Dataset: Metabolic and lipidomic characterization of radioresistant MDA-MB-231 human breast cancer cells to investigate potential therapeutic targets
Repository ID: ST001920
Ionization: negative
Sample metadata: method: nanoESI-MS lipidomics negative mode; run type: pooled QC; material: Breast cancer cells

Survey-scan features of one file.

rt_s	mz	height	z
1	591.6	3.4e3	-
1	606.0	2.7e3	-
1	832.2	3.1e3	-
1	807.5	5.4e3	-
1	818.1	3.3e3	-
1	611.5	5.6e3	-
1	597.2	3.4e3	-
2	576.9	2.6e3	-
2	568.3	5.9e3	-
2	628.2	2.2e3	-
2	606.8	5.0e3	-
2	616.3	4.7e3	-
2	718.5	4.6e3	-
2	612.4	4.5e3	-
2	1066.7	3.8e3	-
2	509.3	3.8e3	-
2	783.6	2.8e3	-
2	605.9	2.3e3	-
2	804.5	2.9e3	-
2	590.3	3.7e3	-
2	820.5	2.5e3	1
2	609.5	4.8e3	-
2	865.5	2.6e3	-
2	816.7	2.5e3	1
2	1015.5	2.5e3	-
2	1063.7	2.2e3	-
2	749.7	2.2e3	-
2	599.8	3.5e3	-
2	534.0	3.3e3	-
2	831.2	2.7e3	-
2	750.8	2.4e3	-
2	1041.0	2.4e3	-
2	1063.1	2.2e3	-
2	637.1	2.2e3	-
3	621.0	2.3e3	-
3	594.9	4.5e3	-
3	873.7	2.3e3	-
3	622.0	2.2e3	-
3	759.6	4.8e3	-
3	888.7	3.3e3	-
3	540.0	3.3e3	-
3	556.6	3.1e3	-
3	567.8	3.0e3	-
3	764.2	2.4e3	-
3	578.7	2.2e3	-
3	599.4	2.6e3	-
3	611.5	4.8e3	-
3	550.1	3.8e3	-
3	757.6	3.1e3	-
3	746.5	2.5e3	-
3	616.3	5.1e3	-
3	838.5	2.4e3	-
3	744.5	2.3e3	1
3	886.6	5.7e3	-
3	789.5	5.7e3	-
3	810.3	3.5e3	-
3	630.3	2.9e3	-
4	615.1	4.1e3	-
4	819.6	3.1e3	-
4	865.3	2.5e3	-
4	578.2	5.9e3	-
4	747.5	5.7e3	-
4	889.7	2.7e3	-
4	1038.9	2.2e3	-
4	593.2	3.9e3	-
4	815.8	2.3e3	-
4	610.9	5.6e3	-
4	590.3	3.8e3	-
4	762.0	3.4e3	-
4	818.9	3.3e3	-
4	775.5	3.0e3	-
4	774.4	2.8e3	-
4	623.9	2.6e3	-
4	773.6	2.5e3	-
4	836.9	2.3e3	-
4	608.5	5.7e3	-
4	642.1	2.5e3	-
4	484.1	2.3e3	-
4	1086.5	2.2e3	-
4	533.6	2.2e3	-
4	835.5	5.4e3	-
4	576.0	3.8e3	-
4	538.5	3.6e3	-
4	776.6	3.9e3	-
4	591.3	3.8e3	-
4	837.5	3.0e3	-
5	556.9	4.0e3	-
5	863.2	3.2e3	-
5	1063.5	2.5e3	-
5	1039.1	3.4e3	-
5	632.0	3.1e3	-
5	593.3	4.1e3	-
5	818.2	3.5e3	-
5	1040.5	2.9e3	1
5	834.8	2.6e3	-
5	831.9	2.6e3	-
5	785.0	5.6e3	-
5	534.2	3.7e3	-
5	1014.5	2.5e3	1
5	1040.9	2.2e3	-
5	596.1	5.7e3	1
5	835.5	5.4e3	-
5	783.6	4.1e3	-
5	804.5	2.7e3	-
5	575.5	2.4e3	-
5	1083.8	2.3e3	-
5	614.0	4.4e3	-
5	810.4	4.1e3	-
5	556.9	4.1e3	-
5	861.7	2.9e3	-
5	639.3	2.2e3	-
5	1037.4	3.1e3	-
5	507.1	2.4e3	-
5	642.4	2.3e3	-
6	612.3	4.4e3	-
6	746.5	2.8e3	-
6	1013.2	2.4e3	-
6	864.6	3.5e3	-
6	1067.6	3.4e3	-
6	792.5	2.5e3	-
6	1069.5	2.4e3	-
6	832.7	2.2e3	-
6	592.1	4.7e3	-
6	587.8	4.0e3	-
6	556.6	3.5e3	-
6	618.0	3.1e3	-
6	628.2	2.7e3	-
6	716.5	2.5e3	1
6	1064.2	2.3e3	-
6	846.5	2.2e3	-
6	608.3	5.9e3	-
6	835.5	4.6e3	-
6	577.6	3.9e3	-
6	748.4	3.9e3	-
6	762.4	3.0e3	1
6	550.5	2.9e3	-
6	816.6	2.4e3	-
6	844.3	2.3e3	-
6	1064.8	2.3e3	-
6	764.5	2.3e3	-
6	1062.1	2.2e3	-
6	611.5	4.1e3	-
6	864.5	2.8e3	-
6	718.6	4.5e3	-
6	886.1	2.8e3	-
6	1036.4	2.5e3	-
6	1069.1	2.3e3	-
6	749.6	2.3e3	-
6	1038.6	2.9e3	-
7	611.9	5.7e3	-
7	784.9	4.5e3	-
7	761.6	4.2e3	-
7	809.9	3.2e3	-
7	1040.4	3.0e3	-
7	549.1	3.0e3	-
7	766.6	2.8e3	-
7	600.6	2.5e3	-
7	1088.4	2.2e3	-
7	560.3	4.1e3	-
7	721.5	3.6e3	-
7	579.0	3.3e3	-
7	837.5	2.8e3	-
7	812.4	2.5e3	1
7	1059.4	2.4e3	-
7	623.1	2.2e3	-
7	836.7	3.2e3	-
7	758.9	2.3e3	-
7	842.5	2.2e3	-
7	819.4	4.0e3	-
7	600.1	3.8e3	-
7	552.1	3.6e3	-
7	592.2	5.4e3	-
7	578.1	5.3e3	-
7	789.3	5.3e3	-
7	550.1	3.8e3	-
7	508.7	3.7e3	-
7	606.4	3.4e3	-
7	775.6	3.4e3	-
7	719.5	3.2e3	-
7	592.9	3.1e3	-
7	1068.4	2.7e3	-
7	648.2	2.4e3	-
7	1061.4	2.3e3	-
7	507.1	2.3e3	-
7	758.1	4.1e3	-
7	612.4	4.0e3	-
7	597.8	2.8e3	-
7	745.5	2.6e3	-
7	746.6	2.5e3	-
7	804.2	2.3e3	-
7	599.4	2.2e3	-
7	1012.5	2.2e3	-
7	887.7	5.3e3	-
7	576.1	3.7e3	-
7	719.3	2.8e3	-
7	791.4	2.5e3	-
7	773.5	2.4e3	-
7	532.9	2.4e3	-
8	789.6	5.1e3	-
8	511.0	4.5e3	-
